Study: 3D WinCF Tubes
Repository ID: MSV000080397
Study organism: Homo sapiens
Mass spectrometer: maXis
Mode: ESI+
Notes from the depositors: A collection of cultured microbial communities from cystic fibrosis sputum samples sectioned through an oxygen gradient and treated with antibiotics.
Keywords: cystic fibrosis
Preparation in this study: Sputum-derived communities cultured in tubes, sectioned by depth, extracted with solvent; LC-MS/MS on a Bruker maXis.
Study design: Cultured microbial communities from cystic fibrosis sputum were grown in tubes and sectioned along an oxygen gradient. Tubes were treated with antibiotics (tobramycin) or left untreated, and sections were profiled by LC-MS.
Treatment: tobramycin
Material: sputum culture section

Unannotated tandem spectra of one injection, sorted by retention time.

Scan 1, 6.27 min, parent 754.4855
++++ [> 60 %]: 437.1929
+++ [25–60 %]: 438.1961
++ [5–25 %]: 184.0714 107.9622 374.8579 453.1598 556.8372 429.1177 513.1667 126.0480 448.8202 443.2116 511.1514 549.7814 160.9961 470.8436 180.0608 601.9297 527.3900
+ [≤ 5 %]: 305.1982 311.1269 439.1945 597.2715 622.6567 183.1064 357.1939 537.7805 712.0984

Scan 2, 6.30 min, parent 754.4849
++++ [> 60 %]: 437.1917
+++ [25–60 %]: 184.0754
++ [5–25 %]: 395.9326 663.0317 243.1260 522.2576 438.2001 438.2412 322.0734 331.2600 483.1487 523.1574 317.9839 470.8304 124.9945 221.1114 413.9036 445.2308 451.9417 266.9803 133.0984 230.1129 471.1669 161.1776 455.2143 150.0500 214.0014 443.2323

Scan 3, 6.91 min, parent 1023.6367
++++ [> 60 %]: 544.3354
+++ [25–60 %]: 104.1009 545.3401
++ [5–25 %]: 522.3536 486.2625 544.2762 523.3947 727.5760 371.2412 544.5498 652.5850 451.2149 728.2182 546.3604 638.2984 339.2891 419.7801 496.3346 504.3464 1000.6923 482.3657 666.3677 863.2975 543.4927 544.7214 640.1830 547.3738 504.3023

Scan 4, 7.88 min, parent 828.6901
++++ [> 60 %]: 184.0704
++ [5–25 %]: 264.2666 185.0710
+ [≤ 5 %]: 104.1024 265.2667 726.5514 124.9945 630.6124 648.6249 631.6210 811.6993 49.9985 252.2673 649.6398 55.9359 256.9586 810.9330 275.1853 619.6345 86.0927 491.9339 111.1121 315.2286 618.6211 810.6556 666.0245 358.1487 539.7921

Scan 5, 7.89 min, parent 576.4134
++++ [> 60 %]: 576.4155
+++ [25–60 %]: 119.0818
++ [5–25 %]: 143.0857 101.1034 249.0666 195.0861 279.1168 437.3512 561.2687 283.1330 361.2326 123.1081 474.3221 81.0643 296.2940 356.7694 250.9115 215.1429 216.0506 343.2136 527.1343 312.1586 418.2179 216.1441 263.2324 264.2622 270.1219 221.1025

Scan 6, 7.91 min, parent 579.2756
++++ [> 60 %]: 579.2737
++ [5–25 %]: 562.2618 395.3535 325.2815 120.0853 437.3596 119.0831 533.2402 409.1696 435.3208 426.2688 545.3856 577.4145 109.0992 129.0632 162.0521 197.0430 511.2143 425.3049 440.4143 157.0554 160.0742 133.0572 552.3572 575.4005 158.0135 177.0750 390.1908

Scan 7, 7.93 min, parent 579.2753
++++ [> 60 %]: 579.2727
++ [5–25 %]: 561.2595 439.4123 119.0832 561.3216 205.0930 384.2726 167.0398 577.4194 206.0878 278.1580 533.9613 173.0928 252.1475 563.2700 111.0661 224.1844 369.3287 348.3233 364.3185 423.3845 440.4247 216.0565 338.0201 395.4387 161.0264 107.0450 472.2379

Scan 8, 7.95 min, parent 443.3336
++++ [> 60 %]: 443.3331
++ [5–25 %]: 340.3189 149.1286 138.0632 389.3900 162.0799 112.1097 187.0601 164.0064 174.9942 268.2029 232.0926 285.3045 121.1003 321.2285 277.1839 256.2261 315.3203 275.1127 152.0044 363.1732 232.2107 343.2184 371.1836 427.9447 264.2617
+ [≤ 5 %]: 269.2946 309.3236

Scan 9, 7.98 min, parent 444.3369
++++ [> 60 %]: 444.3386
++ [5–25 %]: 261.1260 315.2882 104.1015 325.9949 184.0702 96.0430 264.2684 140.0627 176.0631 190.1311 291.0951 270.1759 242.8624 135.1056 185.0859 131.0194 98.9797 441.4174 162.9464 232.0712 441.2587 121.0959 164.0190 369.3319 387.0787 209.9839 394.2491

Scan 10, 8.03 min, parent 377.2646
++++ [> 60 %]: 195.0869 89.0561 182.0799 195.7863
+++ [25–60 %]: 121.0957 157.0751 183.0847 341.2030 204.9902 365.3469 276.2083 171.0715 254.1618 182.1177 209.1005 297.1600 305.2916 184.0732 196.1063 279.1132 349.2286 110.0542 181.0703 264.2620 343.2256 115.0673 363.2791

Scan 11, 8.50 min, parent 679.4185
++++ [> 60 %]: 679.4193
++ [5–25 %]: 551.3307 495.2649 537.4811
+ [≤ 5 %]: 325.1899 323.1804 184.0712 349.2093 592.6506 552.3238 324.1910 164.1109 473.2435 582.4743 411.3941 269.1354 471.2447 490.2468 89.0543 380.2552 536.5172 220.1724 472.2572 658.4587 132.0958 104.0996 338.2649 528.2949

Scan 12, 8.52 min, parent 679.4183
++++ [> 60 %]: 679.4195
++ [5–25 %]: 184.0703 323.1793
+ [≤ 5 %]: 416.1728 495.2685 325.2115 324.1838 552.3386 551.3295 663.4641 109.1012 433.1688 534.7557 536.5107 379.2851 344.2134 598.7926 301.1898 446.2546 237.2173 132.9791 608.4053 433.2327 179.1761 367.1845 415.1767 420.6888 511.8703

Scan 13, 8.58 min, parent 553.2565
++++ [> 60 %]: 553.2561
++ [5–25 %]: 419.1662 98.0543 420.1900 376.3869 409.3631 123.0749 119.0781 340.2233 97.0941 135.0317 153.0010 503.5078 265.1287 379.2887 493.3540 146.0541 263.9066 134.0609 149.0241 184.0677 104.1036 165.0977 311.2808 411.3875 185.0778 239.0516 477.2006

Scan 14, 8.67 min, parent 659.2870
++++ [> 60 %]: 659.2858
+++ [25–60 %]: 184.0695
++ [5–25 %]: 179.1520 125.0677 540.3181 213.1209 341.2250 254.1428 206.1559 335.2805 323.1769 147.1155 495.2443 520.5140 526.1665 617.4634 639.3062 586.6452 83.0415 395.1890 602.4947 563.5360 583.2578 425.2879 227.1943 313.2866 657.5707 367.2681

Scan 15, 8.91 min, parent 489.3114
++++ [> 60 %]: 489.3120
++ [5–25 %]: 125.0878 445.2347 413.0667 176.0631 369.2901 121.0106 182.0399 448.1924 191.0258 207.1018 431.2983 175.0964 298.2919 433.2656 203.1133 467.1753 261.1560 321.3138 385.2546 324.2208 239.0916 400.1322 473.4520 185.1428 285.1533 95.0811 352.2031

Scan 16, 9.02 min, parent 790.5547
++++ [> 60 %]: 184.0707
++ [5–25 %]: 185.0761 651.5281 788.6131 186.0733 611.5604
+ [≤ 5 %]: 787.6097 735.5518 648.5966 649.5154 124.1070 606.5558 215.1515 772.5449 786.5623 733.5092 85.0994 146.9743 407.2896 86.0852 609.5101 95.0966 127.1618 437.1264 124.9962 328.2385 184.9535 563.5410

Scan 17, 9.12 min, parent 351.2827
++++ [> 60 %]: 184.0696
+++ [25–60 %]: 265.2676
++ [5–25 %]: 264.2682 230.1386 264.3046 185.0963 209.1182 256.2679 82.0591 266.1725 226.1623 146.0665 349.2443 231.1460 148.0867 282.1608 242.1170 248.1423 141.0742 186.0748 135.1164 166.0650 207.1366 265.1714 331.2966 193.1559 197.0739 291.1297

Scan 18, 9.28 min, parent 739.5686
++++ [> 60 %]: 184.0708
+++ [25–60 %]: 682.4800 185.0760 558.4887 601.5171
++ [5–25 %]: 681.5127 164.0043 339.2896 680.5039 683.4861 739.5717 736.5792 557.5163 556.5040 559.4840 576.5267 599.4998 684.4778 578.5236 697.4748 120.9671 221.0998 597.5130 183.9926 602.5067 603.5327 599.4454 600.5013

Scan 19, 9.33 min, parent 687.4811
++++ [> 60 %]: 687.4796 685.4402
+++ [25–60 %]: 184.0720
++ [5–25 %]: 684.4665 264.2675 549.4954 117.0892 685.5790 685.6211 164.0013 526.8466 389.2356 153.1265 260.2382 632.5362 336.2168 369.2214 261.2140 493.3676 553.2214 368.2443 507.9024 685.5421 335.2106 367.3341 523.4801 375.2503 499.3286

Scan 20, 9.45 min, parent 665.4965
++++ [> 60 %]: 665.4949
+++ [25–60 %]: 523.4702
++ [5–25 %]: 663.4750 351.2128 264.2645 353.2289 495.2641 483.7285 352.7374 107.0821 124.1161 262.2595 406.9332 467.4081 81.0608 111.0431 607.4243 233.1085 85.0977 126.1218 290.2213 604.4395 553.3344 391.2126 310.2826 524.5224 132.0936 552.3331

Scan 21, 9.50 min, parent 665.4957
++++ [> 60 %]: 665.4973
+++ [25–60 %]: 523.4747 184.0673
++ [5–25 %]: 551.3221 607.3950 264.2651 495.2647 663.4725 118.0850 410.2513 325.7149 241.2016 339.2803 123.1079 95.0791 280.2644 84.0718 211.1290 313.2795 299.2599 409.2548 351.2199 502.4957 230.1341 265.3131 471.2527 563.3188 441.3463

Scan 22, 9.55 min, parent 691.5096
++++ [> 60 %]: 691.5131
+++ [25–60 %]: 184.0721 689.4983 688.4836
++ [5–25 %]: 549.4847 551.4957 409.2447 391.2473 665.4545 341.2870 407.2430 683.3670 552.5142 642.2719 165.1871 142.1194 336.2276 549.5317 169.1167 176.1079 353.2221 264.2665 495.3961 687.4763 107.0819 227.1254 339.2817 689.6671

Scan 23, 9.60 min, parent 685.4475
++++ [> 60 %]: 685.4570
+++ [25–60 %]: 339.2866 184.0708
++ [5–25 %]: 683.4286 533.4174 389.2487 269.1746 259.2021 493.3810 648.4836 173.1216 67.0332 293.1765 125.0921 575.4049 400.3031 542.4785 159.1123 534.4288 183.1870 351.2578 283.2634 323.1411 369.2788 94.0662 664.4502 245.2383 99.0767

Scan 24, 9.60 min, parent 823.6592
++++ [> 60 %]: 423.3231 184.0699
+++ [25–60 %]: 639.4973 305.9815 424.3239 765.5021 763.4917 425.3286 441.3344 641.5096 640.4963 185.0696
++ [5–25 %]: 707.5411 766.5284 86.0914 770.6217 764.4950 762.5001 313.2693 442.3369 162.9491 145.8645 186.0799 323.9240 133.0961 487.2889 640.6360 542.4924

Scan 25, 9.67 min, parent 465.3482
++++ [> 60 %]: 377.2961
+++ [25–60 %]: 405.2914 406.2994
++ [5–25 %]: 379.2928 465.3550 271.0524 423.2915 270.0682 285.1366 377.3415 259.0466 294.2136 368.3515 168.1307 207.0904 358.3592 81.0625 200.9800 379.2231 426.3752 109.0929 187.0247 377.2167 123.0750 158.0533 182.0744 394.0401 404.8781

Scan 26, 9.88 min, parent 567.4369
++++ [> 60 %]: 248.1259
+++ [25–60 %]: 202.1168 220.1295 310.3103 266.1363
++ [5–25 %]: 221.1154 267.1395 425.3964 174.1283 175.1075 249.1285 426.4082 87.0397 189.0201 288.1151 103.0496 311.2881 313.8994 101.0634 283.1463 400.2399 282.2791 395.2842 437.3677 157.1500 119.0484 193.1059 189.0583

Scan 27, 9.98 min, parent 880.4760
++++ [> 60 %]: 305.9819
+++ [25–60 %]: 880.4702 184.0711 760.6005
++ [5–25 %]: 307.0811 293.1100 207.1134 306.9872 322.0163 268.0012 409.2257 277.2249 566.2248 782.5316 284.0301 307.9686 396.3639 136.0919 146.9807 290.9868 308.0891 479.2876 876.6567 251.0941 758.5624 781.5454 261.0760 290.0822

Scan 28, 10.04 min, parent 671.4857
++++ [> 60 %]: 671.4811
+++ [25–60 %]: 333.1997 335.2150
++ [5–25 %]: 669.4802 615.4892 383.3178 199.1074 156.1273 146.9781 173.1291 314.1633 181.0676 282.3505 177.0793 142.1146 399.2260 338.3669 353.2670 389.2307 339.2815 658.5437 284.2644 428.2940 263.0709 283.2197 318.2105 667.4506 385.2701

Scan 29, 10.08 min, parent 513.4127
++++ [> 60 %]: 513.4139
++ [5–25 %]: 271.1309 284.3214 105.0672 178.1398 101.0533 213.0746 511.4016 439.2818 205.0272 436.7607 471.2399 221.1319 132.0842 203.1841 219.1705 309.8026 336.8001 177.1039 244.2585 261.1014 268.3005 277.1473 266.1331 363.7963 98.9778 481.3872 330.8257

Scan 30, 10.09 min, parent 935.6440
++++ [> 60 %]: 471.2346 527.2994 693.3599 637.2996 528.3069 581.2396
+++ [25–60 %]: 415.1738 749.4330 563.2367 583.3631 582.2405 472.2456 750.4316 638.3032 416.1811 731.4135 675.3522 639.4231 620.2963 529.3008 277.2102 695.3677
++ [5–25 %]: 619.2855 694.3681 899.6144 732.4151 303.2354 933.6403
